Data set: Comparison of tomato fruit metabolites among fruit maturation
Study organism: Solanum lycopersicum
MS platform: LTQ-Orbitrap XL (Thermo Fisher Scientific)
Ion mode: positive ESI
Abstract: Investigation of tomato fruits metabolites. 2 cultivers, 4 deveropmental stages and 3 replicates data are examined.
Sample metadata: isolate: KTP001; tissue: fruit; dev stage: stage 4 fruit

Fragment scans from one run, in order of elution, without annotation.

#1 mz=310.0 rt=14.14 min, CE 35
113.9, 4% / 201.9, 3% / 203.9, 9% / 208.1, 2% / 208.9, 3% / 244.0, 15% / 244.9, 3% / 245.9, 35% / 247.0, 4% / 267.8, 34% / 281.9, 92% / 292.2, 7% / 309.8, 100%

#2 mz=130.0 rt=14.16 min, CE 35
83.8, 28% / 102.0, 1% / 112.0, 1% / 113.0, 1% / 129.9, 100%

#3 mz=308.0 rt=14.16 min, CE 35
174.9, 3% / 178.8, 3% / 201.8, 13% / 208.0, 5% / 209.0, 3% / 243.9, 47% / 245.0, 7% / 265.8, 36% / 279.8, 77% / 280.9, 2% / 290.0, 11% / 291.0, 2% / 307.9, 100%

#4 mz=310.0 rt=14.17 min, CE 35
113.9, 4% / 201.9, 5% / 203.9, 8% / 208.0, 3% / 209.0, 5% / 244.0, 17% / 246.0, 34% / 247.0, 5% / 267.8, 36% / 268.8, 3% / 281.9, 95% / 292.0, 6% / 309.9, 100%

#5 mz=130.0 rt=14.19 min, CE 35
83.8, 27% / 102.0, 1% / 111.9, 1% / 113.0, 1% / 129.8, 100%

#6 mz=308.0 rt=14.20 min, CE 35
174.9, 2% / 179.0, 3% / 201.8, 14% / 208.0, 4% / 209.0, 5% / 243.9, 48% / 245.0, 6% / 265.8, 35% / 266.9, 3% / 279.9, 86% / 280.9, 2% / 290.0, 8% / 291.1, 4% / 307.9, 100%

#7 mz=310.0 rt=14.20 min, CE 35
113.9, 5% / 201.9, 5% / 204.0, 9% / 209.0, 3% / 244.0, 16% / 245.2, 4% / 246.0, 28% / 246.9, 6% / 267.9, 43% / 281.9, 100% / 292.1, 5% / 309.9, 98%

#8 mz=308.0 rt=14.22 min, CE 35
174.9, 3% / 179.0, 3% / 180.0, 2% / 201.9, 10% / 208.0, 3% / 209.0, 3% / 243.9, 47% / 245.0, 5% / 263.3, 2% / 265.9, 40% / 279.8, 74% / 281.0, 3% / 290.1, 9% / 291.1, 3% / 299.0, 1% / 308.0, 100%

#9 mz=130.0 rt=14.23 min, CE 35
83.8, 27% / 101.9, 1% / 111.9, 1% / 129.9, 100%

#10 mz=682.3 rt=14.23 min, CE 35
212.9, 3% / 231.0, 20% / 248.9, 10% / 326.9, 3% / 345.0, 8% / 356.9, 6% / 363.0, 16% / 374.4, 4% / 375.0, 14% / 380.8, 6% / 392.8, 58% / 410.7, 100% / 488.8, 3% / 506.6, 2% / 542.5, 8%

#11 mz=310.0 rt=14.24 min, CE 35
113.9, 4% / 177.0, 2% / 201.9, 5% / 203.8, 8% / 207.9, 3% / 209.0, 3% / 224.9, 2% / 243.9, 15% / 245.1, 2% / 246.0, 28% / 247.0, 3% / 265.0, 2% / 267.9, 36% / 282.0, 81% / 292.2, 6% / 309.9, 100%

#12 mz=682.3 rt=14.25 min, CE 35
213.0, 4% / 230.9, 22% / 248.8, 10% / 253.0, 3% / 326.9, 3% / 345.1, 7% / 356.9, 5% / 363.0, 17% / 374.2, 3% / 374.9, 17% / 380.9, 6% / 392.8, 57% / 410.7, 100% / 489.0, 3% / 524.8, 2% / 542.7, 6%

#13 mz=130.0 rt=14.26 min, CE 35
83.8, 27% / 102.0, 1% / 111.9, 1% / 129.9, 100%

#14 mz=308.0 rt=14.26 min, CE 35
174.9, 3% / 179.0, 4% / 201.9, 12% / 208.1, 4% / 209.0, 2% / 237.9, 2% / 244.0, 44% / 244.9, 6% / 265.8, 38% / 279.9, 88% / 280.9, 3% / 289.9, 9% / 291.0, 2% / 299.0, 2% / 307.9, 100%

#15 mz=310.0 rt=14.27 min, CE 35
113.9, 5% / 201.8, 4% / 203.9, 10% / 207.9, 4% / 209.0, 3% / 243.9, 14% / 244.9, 3% / 246.0, 30% / 247.1, 4% / 267.9, 37% / 281.9, 94% / 292.2, 6% / 301.8, 2% / 309.9, 100%

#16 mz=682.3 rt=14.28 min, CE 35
212.9, 5% / 230.9, 25% / 248.8, 13% / 253.0, 2% / 273.0, 3% / 345.0, 9% / 356.9, 7% / 363.0, 22% / 374.8, 27% / 380.7, 9% / 392.9, 70% / 410.2, 27% / 410.8, 100% / 489.0, 4% / 506.7, 3% / 542.6, 9%

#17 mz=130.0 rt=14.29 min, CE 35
83.8, 27% / 101.9, 1% / 111.9, 1% / 129.8, 100%

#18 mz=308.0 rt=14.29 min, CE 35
178.8, 3% / 180.0, 2% / 201.9, 12% / 208.0, 3% / 209.0, 5% / 243.9, 49% / 245.0, 8% / 265.9, 35% / 279.9, 82% / 280.9, 2% / 290.1, 8% / 291.0, 5% / 307.9, 100%

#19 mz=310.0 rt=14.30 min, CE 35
114.0, 3% / 201.9, 5% / 203.9, 10% / 208.1, 3% / 209.0, 4% / 244.0, 17% / 245.2, 4% / 245.9, 33% / 246.9, 6% / 267.8, 41% / 281.9, 98% / 292.0, 8% / 309.9, 100%

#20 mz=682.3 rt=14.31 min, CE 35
212.9, 3% / 230.9, 22% / 248.8, 10% / 270.9, 2% / 344.9, 7% / 357.0, 5% / 363.0, 16% / 374.8, 19% / 381.0, 6% / 392.8, 61% / 410.7, 100% / 489.0, 4% / 542.5, 7%

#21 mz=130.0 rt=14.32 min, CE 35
83.8, 27% / 101.9, 1% / 129.8, 100%

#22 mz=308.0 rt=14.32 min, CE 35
178.8, 4% / 201.9, 13% / 208.0, 5% / 209.1, 5% / 243.9, 44% / 245.0, 11% / 263.0, 2% / 265.8, 36% / 279.9, 88% / 280.9, 2% / 290.1, 10% / 291.0, 6% / 307.9, 100%

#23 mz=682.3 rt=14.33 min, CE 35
212.9, 5% / 230.9, 22% / 231.8, 8% / 248.8, 11% / 250.0, 6% / 252.9, 2% / 327.0, 3% / 344.9, 8% / 346.0, 6% / 356.9, 4% / 358.0, 4% / 362.3, 2% / 363.0, 13% / 364.1, 11% / 374.8, 14% / 375.9, 13% / 380.9, 5% / 381.9, 3% / 392.8, 51% / 393.9, 42% / 410.8, 100% / 411.8, 65% / 489.0, 2% / 490.0, 3% / 507.9, 2% / 525.8, 2% / 542.7, 2% / 543.6, 8%

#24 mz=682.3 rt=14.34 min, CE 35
212.9, 5% / 231.0, 23% / 248.4, 3% / 249.1, 8% / 271.0, 2% / 327.0, 3% / 344.9, 9% / 357.1, 4% / 363.1, 17% / 374.2, 4% / 375.0, 20% / 380.9, 8% / 392.8, 63% / 410.1, 16% / 410.8, 100% / 489.0, 3% / 524.8, 2% / 542.7, 6%

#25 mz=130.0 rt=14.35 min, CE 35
83.8, 28% / 101.9, 1% / 111.9, 1% / 129.8, 100%

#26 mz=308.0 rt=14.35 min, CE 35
174.9, 3% / 178.9, 2% / 201.9, 15% / 208.0, 2% / 209.0, 4% / 243.9, 49% / 245.0, 9% / 265.8, 39% / 272.9, 2% / 279.9, 79% / 281.0, 3% / 289.1, 2% / 290.1, 8% / 290.8, 3% / 307.9, 100%

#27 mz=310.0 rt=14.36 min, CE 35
113.9, 4% / 201.8, 4% / 203.9, 8% / 208.0, 3% / 209.0, 3% / 211.0, 2% / 243.9, 16% / 245.1, 4% / 245.9, 29% / 246.9, 4% / 267.9, 35% / 281.9, 91% / 292.0, 9% / 309.9, 100%

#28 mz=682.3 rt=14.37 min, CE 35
212.9, 6% / 231.0, 26% / 248.8, 16% / 253.0, 2% / 344.4, 2% / 345.1, 9% / 357.1, 5% / 362.9, 22% / 374.3, 5% / 375.0, 21% / 381.0, 7% / 392.8, 67% / 410.2, 26% / 410.9, 100% / 489.1, 3% / 506.9, 3% / 524.8, 3% / 542.7, 9%

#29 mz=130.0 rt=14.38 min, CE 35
83.8, 25% / 102.0, 1% / 111.9, 1% / 129.9, 100%

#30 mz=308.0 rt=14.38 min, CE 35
174.9, 2% / 178.9, 2% / 201.9, 13% / 208.0, 4% / 209.0, 3% / 243.9, 49% / 244.8, 8% / 265.8, 37% / 266.9, 2% / 279.8, 81% / 290.0, 8% / 291.0, 4% / 307.9, 100%

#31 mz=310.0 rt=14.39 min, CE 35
113.8, 3% / 201.9, 5% / 203.9, 8% / 209.0, 3% / 243.9, 15% / 245.9, 30% / 247.0, 4% / 265.0, 2% / 267.8, 34% / 282.0, 78% / 291.9, 6% / 309.9, 100%

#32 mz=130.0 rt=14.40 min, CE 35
83.8, 28% / 101.9, 1% / 111.9, 1% / 129.8, 100%

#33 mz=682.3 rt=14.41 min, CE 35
212.9, 5% / 230.9, 31% / 248.8, 15% / 253.0, 2% / 270.9, 3% / 273.1, 3% / 327.0, 2% / 345.0, 9% / 356.9, 7% / 363.0, 22% / 374.2, 3% / 375.0, 25% / 380.8, 10% / 392.8, 71% / 410.2, 29% / 410.9, 100% / 489.0, 5% / 507.0, 2% / 524.9, 3% / 541.9, 3% / 542.7, 11%

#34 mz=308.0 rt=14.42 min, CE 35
174.9, 3% / 179.0, 2% / 179.9, 3% / 201.8, 13% / 208.0, 2% / 209.0, 7% / 222.9, 2% / 243.9, 41% / 245.0, 8% / 263.1, 2% / 265.9, 36% / 279.9, 72% / 280.8, 2% / 290.1, 9% / 291.0, 4% / 308.0, 100%

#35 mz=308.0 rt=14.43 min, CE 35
174.9, 3% / 179.0, 3% / 201.9, 14% / 207.9, 4% / 209.0, 4% / 243.9, 48% / 245.0, 5% / 265.8, 34% / 272.9, 2% / 279.9, 85% / 290.1, 9% / 291.1, 6% / 308.0, 100%

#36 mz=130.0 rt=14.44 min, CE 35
83.8, 26% / 102.0, 1% / 111.9, 1% / 129.8, 100%

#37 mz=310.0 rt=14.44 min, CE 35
113.9, 2% / 176.8, 2% / 201.9, 4% / 204.0, 7% / 208.0, 3% / 209.0, 3% / 210.9, 3% / 229.4, 2% / 244.0, 14% / 245.1, 4% / 245.9, 25% / 247.0, 4% / 267.9, 33% / 281.9, 76% / 283.0, 2% / 292.1, 5% / 309.9, 100%

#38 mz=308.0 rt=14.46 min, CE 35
174.7, 2% / 178.9, 6% / 201.9, 13% / 207.9, 3% / 209.0, 3% / 243.9, 50% / 244.9, 8% / 265.8, 40% / 279.9, 88% / 281.0, 3% / 290.2, 7% / 291.0, 10% / 307.9, 100%

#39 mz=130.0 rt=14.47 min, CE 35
83.8, 29% / 102.0, 1% / 111.9, 1% / 129.8, 100%

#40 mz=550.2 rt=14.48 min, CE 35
212.9, 5% / 231.0, 29% / 248.8, 17% / 253.0, 3% / 357.1, 6% / 373.9, 3% / 374.8, 27% / 392.8, 92% / 410.0, 12% / 410.9, 100%

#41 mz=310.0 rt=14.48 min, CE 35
114.0, 2% / 202.0, 3% / 203.8, 7% / 208.0, 2% / 244.0, 16% / 245.9, 29% / 247.0, 5% / 267.8, 43% / 282.0, 94% / 282.9, 2% / 292.0, 9% / 309.8, 100%

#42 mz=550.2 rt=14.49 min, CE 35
212.9, 5% / 230.9, 25% / 248.8, 16% / 357.0, 5% / 374.8, 27% / 392.2, 12% / 392.9, 72% / 409.9, 11% / 410.7, 100%

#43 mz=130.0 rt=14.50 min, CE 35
83.8, 28% / 101.9, 1% / 111.9, 1% / 129.8, 100%

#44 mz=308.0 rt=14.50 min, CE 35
174.9, 3% / 178.9, 3% / 201.9, 10% / 207.9, 4% / 208.9, 5% / 243.9, 44% / 245.0, 7% / 265.9, 36% / 267.1, 2% / 279.9, 85% / 281.1, 2% / 290.1, 8% / 291.1, 13% / 307.9, 100%

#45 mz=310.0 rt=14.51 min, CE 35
113.9, 5% / 201.9, 5% / 203.9, 9% / 208.0, 2% / 210.1, 3% / 244.0, 15% / 245.9, 31% / 247.0, 5% / 267.8, 42% / 281.9, 94% / 282.8, 2% / 291.9, 11% / 309.9, 100%

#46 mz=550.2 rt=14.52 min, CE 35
213.0, 4% / 230.4, 2% / 231.0, 21% / 248.9, 15% / 253.0, 2% / 270.8, 2% / 356.9, 6% / 374.8, 27% / 392.3, 14% / 393.0, 63% / 410.7, 100%

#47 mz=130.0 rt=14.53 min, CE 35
83.8, 25% / 101.9, 1% / 111.9, 1% / 129.8, 100%

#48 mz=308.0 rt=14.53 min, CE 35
174.8, 2% / 178.9, 3% / 179.8, 2% / 201.9, 10% / 208.1, 4% / 209.1, 3% / 244.0, 42% / 244.9, 7% / 265.8, 32% / 271.9, 2% / 279.9, 75% / 281.1, 2% / 290.0, 11% / 291.1, 23% / 307.9, 100%

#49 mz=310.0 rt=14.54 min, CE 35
114.0, 4% / 201.9, 4% / 203.9, 10% / 207.8, 2% / 209.0, 3% / 243.9, 13% / 246.0, 25% / 247.0, 3% / 264.0, 3% / 265.1, 2% / 267.9, 37% / 281.9, 85% / 292.0, 7% / 309.9, 100%

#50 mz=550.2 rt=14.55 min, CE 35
212.9, 5% / 230.3, 3% / 231.0, 26% / 248.8, 16% / 253.0, 2% / 271.0, 2% / 357.1, 5% / 374.3, 9% / 374.9, 22% / 392.3, 8% / 392.9, 82% / 410.1, 15% / 410.9, 100%

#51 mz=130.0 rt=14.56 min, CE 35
83.8, 26% / 101.9, 1% / 111.9, 1% / 129.9, 100%
